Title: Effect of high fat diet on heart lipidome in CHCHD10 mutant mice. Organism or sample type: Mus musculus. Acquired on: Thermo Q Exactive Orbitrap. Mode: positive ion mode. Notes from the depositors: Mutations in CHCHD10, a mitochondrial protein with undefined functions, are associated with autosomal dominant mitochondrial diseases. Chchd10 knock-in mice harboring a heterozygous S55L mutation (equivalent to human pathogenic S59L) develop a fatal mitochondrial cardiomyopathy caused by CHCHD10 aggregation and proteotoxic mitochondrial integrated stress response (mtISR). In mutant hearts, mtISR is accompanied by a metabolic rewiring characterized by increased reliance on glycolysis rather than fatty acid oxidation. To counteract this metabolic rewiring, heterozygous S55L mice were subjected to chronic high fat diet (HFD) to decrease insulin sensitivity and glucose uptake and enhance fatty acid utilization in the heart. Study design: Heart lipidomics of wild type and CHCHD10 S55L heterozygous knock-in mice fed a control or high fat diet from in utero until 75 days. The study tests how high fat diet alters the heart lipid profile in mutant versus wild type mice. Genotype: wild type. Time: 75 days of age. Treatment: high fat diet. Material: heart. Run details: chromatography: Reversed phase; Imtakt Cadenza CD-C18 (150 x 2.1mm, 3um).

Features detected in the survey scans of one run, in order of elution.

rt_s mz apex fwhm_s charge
785 970.4921 6.5e5 12 1
785 838.5584 4.5e5 12 1
785 907.3272 4.2e5 11 1
785 843.5130 3.3e5 13 1
788 702.5058 5.2e5 15 1
788 876.5582 3.5e5 12 1
790 927.5340 4.4e5 17 1
792 312.3255 1.2e6 14 1
792 621.4262 7.5e5 11 1
794 754.5368 1.4e6 12 1
794 599.4448 5.7e5 12 1
795 826.5341 7.5e5 14 1
796 573.4289 6.7e5 12 1
796 443.3659 3.4e5 12 1
797 595.4107 9.5e5 12 1
799 1153.7192 6.6e5 12 1
799 1175.7009 4.0e5 12 1
802 808.4855 5.2e5 12 1
804 786.5054 2.1e6 12 1
810 826.5934 4.6e5 26 1
813 800.5177 1.3e6 13 1
816 452.5178 8.2e5 12 1
818 819.5118 6.4e5 11 1
818 814.5579 5.4e5 10 1
819 802.5339 1.9e6 12 1
819 884.5394 1.4e6 18 1
819 608.4636 1.1e6 13 1
819 892.5227 9.9e5 11 1
819 812.5561 3.5e5 12 1
821 876.5487 4.3e6 11 1
821 961.5264 7.3e5 12 1
823 886.5475 3.4e5 13 1
825 903.5591 8.0e5 13 1
825 925.5391 7.7e5 12 1
825 920.5837 6.4e5 13 1
825 643.5280 5.9e5 12 1
825 842.5069 4.5e5 28 -
827 900.5574 2.7e6 12 1
827 793.4973 8.8e5 11 1
827 792.5516 3.7e5 14 1
